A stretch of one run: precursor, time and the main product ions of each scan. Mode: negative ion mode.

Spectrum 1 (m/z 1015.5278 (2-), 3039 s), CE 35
454.3763 22
942.3945 90
951.3474 100
984.8673 22
994.8971 30
997.5371 32
998.2751 97
1430.7621 18
1558.7687 47
1559.7509 35

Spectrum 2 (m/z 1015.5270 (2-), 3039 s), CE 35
454.2673 24
820.1383 18
893.6573 18
942.2062 92
951.2511 100
994.7296 24
997.5286 61
998.1575 79
1430.6704 31
1558.8136 75

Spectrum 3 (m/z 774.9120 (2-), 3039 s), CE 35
753.0617 100

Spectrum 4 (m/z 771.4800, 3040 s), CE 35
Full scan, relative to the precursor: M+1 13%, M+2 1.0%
471.3953 10
472.4321 22
473.4050 24
595.5136 18
620.4766 25
621.4521 72
622.4879 13
638.4835 38
639.4775 100
640.5317 19

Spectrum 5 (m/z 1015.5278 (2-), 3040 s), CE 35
454.3285 23
942.3502 85
951.3752 100
994.5238 24
997.8801 99
998.6191 34
1006.7345 20
1430.7745 19
1558.7307 42
1559.7300 32

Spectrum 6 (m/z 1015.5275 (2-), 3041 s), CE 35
454.3292 19
942.0748 62
951.2780 100
994.5552 20
997.7964 85
998.5840 20
1430.7433 17
1558.7361 74
1640.7235 17
1935.5203 18

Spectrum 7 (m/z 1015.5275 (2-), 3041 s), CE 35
942.3754 88
943.1718 37
951.4126 100
952.0741 31
997.9178 87
998.6981 82
1006.7090 40
1430.7272 27
1558.7242 46
1559.7484 59

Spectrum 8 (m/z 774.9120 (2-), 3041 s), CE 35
753.0566 100

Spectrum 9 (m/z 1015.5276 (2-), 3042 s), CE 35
454.2555 21
942.3373 78
951.3092 100
985.4807 27
994.8135 25
997.9185 96
998.5974 37
1430.7638 23
1558.7587 54
1559.7328 39

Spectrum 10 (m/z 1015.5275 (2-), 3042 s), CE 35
454.2686 23
942.2434 69
951.2247 100
985.4287 15
994.7157 21
997.8823 97
1430.7538 24
1558.7509 71
1576.8650 14
1640.7742 16

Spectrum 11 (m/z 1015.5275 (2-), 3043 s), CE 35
942.4003 66
943.2230 33
951.0232 31
951.7457 100
994.9348 35
997.8882 73
998.7928 75
1006.7001 30
1558.7939 33
1559.7941 42

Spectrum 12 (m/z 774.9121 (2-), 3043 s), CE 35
753.0241 100

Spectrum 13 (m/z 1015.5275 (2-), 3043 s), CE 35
454.3067 20
942.8438 76
951.8138 100
995.2344 23
998.4353 98
999.2198 34
1006.9778 20
1431.8118 16
1559.7261 38
1560.7487 33

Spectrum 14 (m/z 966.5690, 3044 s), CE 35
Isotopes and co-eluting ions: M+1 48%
773.5632 15
791.5052 14
922.5659 100

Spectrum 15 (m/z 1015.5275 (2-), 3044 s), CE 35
454.2714 25
942.0179 25
942.6382 63
951.3845 100
952.1355 27
997.9080 71
998.7379 63
1006.7019 27
1558.7347 37
1559.7963 42

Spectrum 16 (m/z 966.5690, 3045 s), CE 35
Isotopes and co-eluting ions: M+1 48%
773.5577 15
774.5505 7
791.4944 17
792.6072 8
922.6083 100
923.5800 50

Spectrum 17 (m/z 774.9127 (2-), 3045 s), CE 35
753.2169 100

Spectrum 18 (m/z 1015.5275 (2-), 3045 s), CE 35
454.2204 20
942.5535 48
943.2341 49
951.7323 100
995.1995 20
998.4055 92
999.2570 39
1007.2533 41
1559.7494 51
1560.7808 33

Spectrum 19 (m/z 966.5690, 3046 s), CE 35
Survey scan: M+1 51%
773.5256 14
791.4603 15
922.5859 100

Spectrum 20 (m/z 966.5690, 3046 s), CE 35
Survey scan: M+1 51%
773.5920 13
774.6198 6
791.5678 15
792.5375 8
922.6243 100
923.6121 58

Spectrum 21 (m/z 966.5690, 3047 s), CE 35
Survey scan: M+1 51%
774.6075 11
775.5329 4
791.6185 4
792.5503 14
793.5633 4
923.5760 100
924.5991 42
945.9335 8
949.5456 3

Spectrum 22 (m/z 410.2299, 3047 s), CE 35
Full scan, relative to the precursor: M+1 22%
231.1249 14
232.1155 4
249.1910 50
293.2414 100
366.3555 10

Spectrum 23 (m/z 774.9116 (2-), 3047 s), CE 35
753.2014 100
754.0729 4

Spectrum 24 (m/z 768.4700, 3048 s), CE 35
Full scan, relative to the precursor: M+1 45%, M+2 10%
340.2534 6
393.4241 10
410.3019 10
471.3972 37
489.4203 3
507.4445 3
570.4809 8
593.4592 24
619.4603 75
637.4793 100

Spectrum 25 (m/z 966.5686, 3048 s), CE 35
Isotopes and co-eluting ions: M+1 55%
773.5928 14
791.4791 15
922.5649 100

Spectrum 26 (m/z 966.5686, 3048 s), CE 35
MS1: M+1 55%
773.5494 14
774.5626 7
791.5347 17
792.6205 7
922.6151 100
923.5851 52

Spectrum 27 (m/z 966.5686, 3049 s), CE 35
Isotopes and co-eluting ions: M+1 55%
774.5622 12
775.6479 3
791.7078 4
792.5492 13
793.6568 3
923.5722 100
924.5934 31
945.8181 11

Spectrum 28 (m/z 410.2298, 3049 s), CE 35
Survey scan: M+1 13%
180.1766 3
229.2566 3
231.1537 16
232.2529 7
249.1758 50
293.2519 100
366.3603 9

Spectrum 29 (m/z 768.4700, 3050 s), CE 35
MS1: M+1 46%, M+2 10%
340.2346 7
393.4044 10
410.3103 11
471.4221 32
507.5328 5
570.4003 10
593.5934 26
619.5206 70
637.5046 100
724.4799 3

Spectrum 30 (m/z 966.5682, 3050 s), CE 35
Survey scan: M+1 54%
774.6226 13
775.5869 3
791.5511 3
792.5742 13
793.5613 3
923.5809 100
924.5861 28
945.8502 12

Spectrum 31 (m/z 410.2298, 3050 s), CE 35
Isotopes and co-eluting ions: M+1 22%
180.1054 4
231.1529 14
232.1433 5
249.1415 49
293.2514 100
366.2794 11

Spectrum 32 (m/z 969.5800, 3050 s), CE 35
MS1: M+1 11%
774.5766 4
775.5550 12
776.6474 4
792.6639 6
793.5433 12
923.9094 15
924.6680 100
925.5701 30
946.8447 7

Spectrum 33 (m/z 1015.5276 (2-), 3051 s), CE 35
942.8361 69
951.4967 39
952.1790 54
986.3392 17
995.7777 18
997.9817 20
998.8125 100
1007.3286 27
1559.8048 33
1560.7256 23

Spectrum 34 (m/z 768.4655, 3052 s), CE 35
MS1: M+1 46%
340.2567 7
342.1123 4
393.4158 9
410.2714 9
471.3195 31
570.5306 6
593.5705 21
619.4385 68
637.4296 100
724.5223 3

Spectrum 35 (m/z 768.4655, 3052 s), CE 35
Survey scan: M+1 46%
393.3987 14
410.3728 12
471.3472 34
472.4157 12
570.3869 8
593.5298 28
619.4864 67
620.4694 37
637.4202 100
638.4504 44

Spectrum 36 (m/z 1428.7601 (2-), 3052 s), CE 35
559.4288 31
849.4363 52
1213.5637 32
1222.1589 100
1222.7727 76
1408.0125 39
1411.3856 49
1861.9513 36
1989.8956 87
1991.0155 45

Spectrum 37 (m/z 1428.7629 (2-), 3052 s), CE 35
849.5395 30
850.5397 14
1213.6489 15
1222.6213 100
1223.2673 15
1408.2164 23
1411.8700 26
1862.9363 22
1989.8978 22
1990.9652 58

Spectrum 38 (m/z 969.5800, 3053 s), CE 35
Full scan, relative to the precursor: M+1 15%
774.5840 5
775.5826 10
792.5447 4
793.5872 12
924.5580 100
925.5978 20
946.7807 14

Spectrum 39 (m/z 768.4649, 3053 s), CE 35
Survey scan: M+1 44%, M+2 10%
340.2949 8
393.4413 11
410.3677 10
471.3757 38
472.4874 9
593.4586 22
619.4692 65
620.5649 22
637.4535 100
638.4365 31

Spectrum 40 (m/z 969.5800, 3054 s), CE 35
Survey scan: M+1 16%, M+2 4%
774.6027 4
775.6177 11
792.5646 5
793.5386 13
923.9243 15
924.6633 100
925.6055 25
946.7883 15

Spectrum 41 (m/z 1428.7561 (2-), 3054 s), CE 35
559.3656 16
849.4800 23
1213.4530 16
1222.3425 100
1408.0238 26
1411.1361 15
1861.8695 17
1975.0304 34
1989.9554 46
1990.8951 23

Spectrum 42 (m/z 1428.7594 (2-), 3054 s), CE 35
559.4852 18
849.5034 28
1222.5729 100
1408.1283 24
1411.8568 30
1845.8383 15
1862.9696 13
1989.9725 24
1990.9319 45
1991.9222 13

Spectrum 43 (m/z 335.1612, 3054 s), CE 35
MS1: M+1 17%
115.9894 7
146.9431 15
163.9638 100
169.1159 7
170.1384 5
187.0149 7
218.0441 19
219.2132 5
263.1396 3
291.1775 19

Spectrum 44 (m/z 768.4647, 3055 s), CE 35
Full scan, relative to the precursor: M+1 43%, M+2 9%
393.3563 12
410.4293 11
471.3921 36
472.4823 10
570.3749 7
593.5337 20
619.5248 69
620.5887 20
637.4258 100
638.4377 30

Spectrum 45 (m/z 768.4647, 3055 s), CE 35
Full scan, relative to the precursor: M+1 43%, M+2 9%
471.4066 15
472.4045 37
473.4232 19
594.6622 17
595.3754 18
620.4752 52
621.4840 72
637.5716 27
638.4743 86
639.5027 100

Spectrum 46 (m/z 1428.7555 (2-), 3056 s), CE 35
849.5009 42
1213.8418 29
1222.0974 100
1222.7087 61
1407.9215 40
1411.1168 24
1861.9449 28
1980.5071 21
1989.9153 71
1991.0121 39

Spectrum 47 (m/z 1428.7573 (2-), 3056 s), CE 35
559.3905 19
849.5183 25
1213.7388 22
1222.5483 100
1223.2041 16
1408.4491 26
1411.5505 27
1862.9557 17
1989.9773 23
1990.9954 44

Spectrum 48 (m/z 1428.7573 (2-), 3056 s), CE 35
559.4073 17
849.5332 40
1213.4259 30
1222.1248 100
1405.7209 16
1407.7872 23
1411.1942 31
1844.9869 15
1861.9865 35
1989.9270 79

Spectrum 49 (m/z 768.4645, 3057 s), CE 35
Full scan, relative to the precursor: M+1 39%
393.2873 12
471.4192 25
472.3765 29
594.4710 15
619.4470 12
620.4905 73
621.5604 37
637.4297 14
638.5002 100
639.4275 52

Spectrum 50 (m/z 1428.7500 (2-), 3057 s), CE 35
559.5007 11
849.4606 25
1213.4255 15
1222.2280 100
1407.7399 13
1411.2487 18
1844.9612 11
1861.8795 22
1972.9425 11
1989.9611 48

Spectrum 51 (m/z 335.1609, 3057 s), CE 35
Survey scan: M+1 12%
115.9439 7
146.9973 15
164.0688 100
169.0059 6
170.0241 6
187.0770 5
218.0364 25
219.1184 6
263.2308 6
291.1992 19

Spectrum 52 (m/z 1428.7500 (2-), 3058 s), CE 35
849.4974 36
1222.5845 100
1223.2704 98
1408.5139 47
1411.6779 33
1412.4183 29
1862.9567 26
1990.1443 25
1990.9895 58
1991.9119 46

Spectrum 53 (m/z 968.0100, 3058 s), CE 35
774.5778 13
791.7454 4
792.5300 13
922.9800 16
923.6242 100
924.6611 22
945.7927 15
949.5845 3

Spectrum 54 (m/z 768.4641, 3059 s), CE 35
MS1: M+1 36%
471.3585 23
472.3785 43
594.6046 23
595.5052 23
619.5994 22
620.5065 79
621.4724 80
637.5952 29
638.4443 87
639.4676 100

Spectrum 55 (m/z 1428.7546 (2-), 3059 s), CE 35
559.3752 16
849.5063 30
1213.5947 19
1222.1398 100
1405.8110 16
1407.7675 27
1411.0756 35
1844.9916 21
1861.9889 27
1989.9182 76

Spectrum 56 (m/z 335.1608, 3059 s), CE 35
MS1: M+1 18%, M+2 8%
116.0400 10
146.9539 14
163.9680 100
169.0307 5
170.1264 5
187.0639 7
218.0792 29
219.2526 6
263.2786 5
291.1992 20

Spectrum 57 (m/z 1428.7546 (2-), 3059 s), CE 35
849.5081 22
995.3594 16
1222.6501 100
1223.4432 34
1408.2499 18
1411.6008 22
1412.3641 16
1990.1061 24
1991.0256 41
1991.9387 23

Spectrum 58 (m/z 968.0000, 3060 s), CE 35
774.5082 12
792.5267 12
923.5580 100
924.6569 16
945.7231 10

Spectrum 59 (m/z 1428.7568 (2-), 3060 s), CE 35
849.4558 22
850.5048 19
1222.6221 100
1223.4141 52
1408.1658 19
1411.5117 25
1990.0725 20
1990.9407 51
1991.9788 24
1995.1456 75

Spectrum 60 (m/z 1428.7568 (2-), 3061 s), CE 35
849.5095 26
850.4978 25
1222.9659 100
1223.6633 100
1409.3676 31
1412.1881 31
1412.8993 33
1990.9592 26
1991.9778 56
1992.9347 34

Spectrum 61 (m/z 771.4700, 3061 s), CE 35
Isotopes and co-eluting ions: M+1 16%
472.4567 18
473.3619 24
594.5933 10
595.4477 14
620.4064 27
621.4541 70
622.5931 20
638.4969 31
639.4708 100
640.5013 25

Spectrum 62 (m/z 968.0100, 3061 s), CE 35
774.5602 11
791.6597 3
792.5322 13
923.5715 100
924.5798 16
945.7988 9

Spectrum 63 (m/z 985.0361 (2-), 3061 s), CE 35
693.5559 5
721.9596 5
836.3260 6
858.1699 15
880.2319 14
898.5017 4
920.7869 4
941.3018 23
954.0732 7
963.2434 100

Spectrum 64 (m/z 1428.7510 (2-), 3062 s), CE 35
849.4596 19
850.5053 17
1214.8096 18
1223.0387 100
1223.7782 31
1408.6884 21
1409.3531 18
1412.0992 22
1991.0438 24
1991.9647 40

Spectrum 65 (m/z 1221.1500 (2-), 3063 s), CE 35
1176.5708 28
1177.4912 5
1198.6309 100

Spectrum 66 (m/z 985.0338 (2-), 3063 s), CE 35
693.3613 4
694.0874 3
722.1859 5
858.2274 14
880.3264 16
898.8223 7
920.5410 4
941.3047 27
963.2344 100
964.1730 3

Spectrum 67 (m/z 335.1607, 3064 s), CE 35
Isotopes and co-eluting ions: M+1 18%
115.9772 14
147.0255 14
164.0476 100
165.0257 16
169.0536 6
170.0284 6
187.0527 6
218.0558 35
219.0872 12
291.1975 18

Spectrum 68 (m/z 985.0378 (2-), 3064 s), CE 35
693.5117 5
702.5250 4
722.0749 7
858.0911 16
876.5474 5
879.9868 6
898.6799 8
941.1769 27
954.1663 4
963.0803 100

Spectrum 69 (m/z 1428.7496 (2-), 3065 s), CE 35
849.4968 18
850.5217 16
1214.4750 19
1223.0609 100
1223.7820 26
1409.0594 32
1412.8667 17
1991.0447 30
1991.9342 33
1993.0032 19

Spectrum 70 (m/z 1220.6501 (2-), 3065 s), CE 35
1176.7501 51
1198.5999 100
1199.2611 6

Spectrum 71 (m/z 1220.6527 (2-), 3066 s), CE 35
607.2991 5
1104.1387 3
1175.6915 18
1176.6663 25
1198.5339 31
1203.5300 10
1947.0779 6
1955.7386 100
1968.5377 6
1976.6263 5

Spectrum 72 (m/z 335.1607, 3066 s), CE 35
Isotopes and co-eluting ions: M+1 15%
116.0226 17
147.0834 17
163.9951 100
165.0869 19
170.1186 7
187.0851 7
218.0606 49
219.0736 19
291.2174 18
292.2335 8

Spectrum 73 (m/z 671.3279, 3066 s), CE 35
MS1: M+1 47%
335.2911 100
459.2526 3
512.3809 12
556.5819 6
579.4437 3
627.3921 35
653.4733 6

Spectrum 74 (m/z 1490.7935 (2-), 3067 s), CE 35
1446.7306 41
1468.6981 100
1983.5525 4

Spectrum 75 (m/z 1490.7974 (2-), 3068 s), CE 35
1447.0409 42
1468.9790 100

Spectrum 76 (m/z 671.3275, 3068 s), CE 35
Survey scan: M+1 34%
335.2269 100
383.9745 3
512.5430 11
579.4481 10
627.4108 30

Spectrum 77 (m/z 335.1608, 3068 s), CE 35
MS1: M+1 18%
115.9636 21
147.0109 15
164.0513 100
165.0477 12
169.0773 6
170.0456 6
200.0373 6
218.0682 62
219.1231 17
291.1915 19

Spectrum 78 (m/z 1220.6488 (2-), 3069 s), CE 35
1176.6455 40
1177.2917 5
1198.6033 100
1199.2075 6

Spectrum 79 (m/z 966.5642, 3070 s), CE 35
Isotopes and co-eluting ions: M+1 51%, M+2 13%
773.5035 14
791.4688 14
922.5942 100

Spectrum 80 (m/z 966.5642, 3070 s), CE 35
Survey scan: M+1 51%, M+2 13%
773.5359 15
774.5955 6
791.5541 16
792.5734 8
922.6069 100
923.6051 50

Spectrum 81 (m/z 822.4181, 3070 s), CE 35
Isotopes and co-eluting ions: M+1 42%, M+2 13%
310.2635 13
410.3903 3
413.3170 10
415.4403 52
481.4969 16
663.4327 13
689.5095 69
707.4445 100
778.4838 4
801.9048 5

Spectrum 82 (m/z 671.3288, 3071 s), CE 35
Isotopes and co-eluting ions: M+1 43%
200.0076 3
335.2221 100
512.0696 3
539.2224 4
579.4072 7
627.3864 20
653.4265 4

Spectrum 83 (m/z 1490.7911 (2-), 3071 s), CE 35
1447.0247 39
1468.9474 100

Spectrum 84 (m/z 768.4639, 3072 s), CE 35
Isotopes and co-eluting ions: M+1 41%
340.3268 9
342.1010 4
393.4336 10
410.4316 9
471.3772 35
507.4326 6
570.4604 6
593.4727 21
619.5146 67
637.4838 100

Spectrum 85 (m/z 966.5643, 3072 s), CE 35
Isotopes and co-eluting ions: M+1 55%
773.6353 15
791.5136 16
922.5927 100
948.6739 3

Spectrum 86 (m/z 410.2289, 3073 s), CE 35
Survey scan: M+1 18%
130.0888 11
180.0981 4
217.1225 28
218.2112 6
229.2646 3
235.1301 67
279.1243 100
366.3708 18

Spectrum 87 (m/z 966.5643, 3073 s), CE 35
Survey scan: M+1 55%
773.5481 15
774.5354 8
791.5063 18
792.5333 9
922.6027 100
923.5682 66

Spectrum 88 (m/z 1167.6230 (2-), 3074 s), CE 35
1123.7175 59
1145.6548 100

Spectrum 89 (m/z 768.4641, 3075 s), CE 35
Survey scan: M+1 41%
296.1474 4
340.2255 7
374.3489 4
393.4347 16
410.3502 7
471.3969 46
570.5254 5
593.5821 19
619.5515 84
637.4553 100

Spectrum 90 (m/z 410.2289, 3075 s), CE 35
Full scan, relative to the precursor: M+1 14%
130.0504 10
180.0667 5
217.1463 26
218.1848 7
229.1520 4
235.1012 70
279.1076 100
366.3485 18

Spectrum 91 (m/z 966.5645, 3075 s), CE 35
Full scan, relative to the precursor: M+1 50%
773.5800 14
791.6035 14
922.5574 100
948.5442 3

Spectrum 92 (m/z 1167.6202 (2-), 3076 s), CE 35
1123.8425 56
1145.8304 100

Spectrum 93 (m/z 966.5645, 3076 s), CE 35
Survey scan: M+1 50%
773.5491 13
774.5067 8
791.4963 18
792.5037 10
922.5947 100
923.6718 71
948.6220 3
949.5881 4

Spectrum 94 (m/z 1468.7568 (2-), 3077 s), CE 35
1017.5045 24
1114.5669 99
1129.5870 26
1260.6882 26
1447.6161 26
1451.3451 48
1659.8131 32
1676.8088 41
1804.8165 100
1805.8474 44

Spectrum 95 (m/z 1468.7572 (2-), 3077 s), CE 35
1017.5701 28
1114.5315 100
1115.5950 65
1130.0272 63
1448.3796 55
1451.9315 61
1676.9705 36
1677.8865 41
1804.9659 74
1805.8879 90

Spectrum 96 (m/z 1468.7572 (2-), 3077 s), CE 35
1017.6409 31
1114.5491 100
1129.6193 31
1260.6956 26
1447.7117 21
1451.0802 26
1579.9310 18
1659.7604 24
1676.7672 41
1804.7648 100

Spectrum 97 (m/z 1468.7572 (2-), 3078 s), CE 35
1114.5637 76
1115.6321 79
1130.6956 33
1448.6224 57
1451.9757 48
1660.8270 33
1677.8109 33
1804.8167 38
1805.8549 100
1806.8700 64

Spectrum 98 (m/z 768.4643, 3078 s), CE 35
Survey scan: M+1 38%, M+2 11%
340.3394 8
393.3087 7
410.3962 10
439.3887 5
471.4067 47
570.3902 6
593.4691 18
619.5168 80
637.5034 100
724.5820 5

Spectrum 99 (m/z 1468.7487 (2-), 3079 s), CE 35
1017.5393 24
1114.5897 100
1129.6267 22
1260.5726 29
1447.9742 42
1451.0969 29
1659.7517 36
1676.7931 32
1804.8483 84
1805.8894 31

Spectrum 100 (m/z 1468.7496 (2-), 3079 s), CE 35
1114.5593 100
1115.6449 43
1129.9056 45
1260.6267 29
1448.4973 35
1451.8856 46
1660.0875 28
1676.7430 33
1804.8436 67
1805.8951 74

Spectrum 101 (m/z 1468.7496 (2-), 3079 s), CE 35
1017.6122 21
1114.5546 73
1129.5823 24
1260.6343 21
1447.7043 22
1451.1530 19
1579.8107 13
1659.8905 26
1676.8849 30
1804.8700 100

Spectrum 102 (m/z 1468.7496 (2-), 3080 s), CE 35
1114.6075 93
1115.5643 72
1130.0374 40
1448.5015 67
1451.5741 39
1452.4152 51
1677.8538 33
1804.8934 49
1805.9110 100
1806.8450 49

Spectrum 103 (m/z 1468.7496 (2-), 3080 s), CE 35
1114.6199 82
1115.5999 100
1116.6000 47
1130.4963 52
1448.9832 69
1452.0792 46
1452.8278 47
1805.9265 96
1806.9211 92
1978.7001 43

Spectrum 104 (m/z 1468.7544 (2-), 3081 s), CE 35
1017.5814 23
1114.5876 100
1115.5732 21
1129.7582 36
1447.9525 28
1451.2264 33
1659.7064 28
1676.7764 41
1804.7867 82
1805.8577 37

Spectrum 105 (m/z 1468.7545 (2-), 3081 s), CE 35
1114.5327 100
1115.5544 50
1129.9581 47
1448.3207 47
1451.6473 42
1660.7172 27
1677.9054 45
1804.7682 55
1805.8016 97
1956.2767 42

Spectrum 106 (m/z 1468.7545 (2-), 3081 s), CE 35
1017.6927 19
1114.5532 94
1129.6362 28
1260.7581 22
1386.2261 23
1447.6515 26
1451.3087 28
1659.8883 26
1676.7545 42
1804.8163 100

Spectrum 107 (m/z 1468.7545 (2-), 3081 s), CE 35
1114.6394 95
1115.5624 67
1130.3866 48
1448.4575 57
1451.7711 39
1452.5922 45
1677.8085 40
1804.9462 53
1805.8938 100
1806.9000 44

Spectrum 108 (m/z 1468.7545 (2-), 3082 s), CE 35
1114.5525 71
1115.6339 100
1116.6090 47
1130.8440 57
1448.6384 36
1449.3232 50
1452.8940 68
1805.8864 80
1806.8235 94
1807.7952 43

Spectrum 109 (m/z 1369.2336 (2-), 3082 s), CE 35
1325.2716 30
1347.2185 100

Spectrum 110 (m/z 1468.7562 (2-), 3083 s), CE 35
1114.5715 70
1115.6003 100
1116.6237 41
1130.8207 36
1448.8956 71
1452.5358 76
1677.8734 35
1678.8544 42
1805.8878 78
1806.8558 89

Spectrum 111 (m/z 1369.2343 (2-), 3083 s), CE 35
1325.6150 32
1347.5579 100

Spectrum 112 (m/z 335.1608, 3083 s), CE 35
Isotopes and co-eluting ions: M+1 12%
115.9977 35
164.0566 9
200.0221 11
202.0751 5
218.0358 100
246.1969 6
263.2479 7
291.1711 4

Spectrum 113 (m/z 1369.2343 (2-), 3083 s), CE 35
1325.2380 28
1347.2087 100
1994.5208 4

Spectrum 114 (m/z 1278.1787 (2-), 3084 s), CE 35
1234.2991 45
1256.1880 100

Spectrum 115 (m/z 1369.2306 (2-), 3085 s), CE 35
1325.2623 33
1347.2510 100

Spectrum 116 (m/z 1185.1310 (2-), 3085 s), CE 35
1141.2335 44
1163.1626 100

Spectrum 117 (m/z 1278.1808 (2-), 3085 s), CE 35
1234.4557 37
1256.4387 100

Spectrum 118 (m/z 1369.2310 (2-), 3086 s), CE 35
1325.6145 34
1347.5814 100
1982.9525 4

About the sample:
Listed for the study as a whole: food metagenome, blank sample
Mass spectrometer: LTQ-FT (Thermo Fisher Scientific)
Sample: food: Cheese (Parmesan); organism: food metagenome
Title: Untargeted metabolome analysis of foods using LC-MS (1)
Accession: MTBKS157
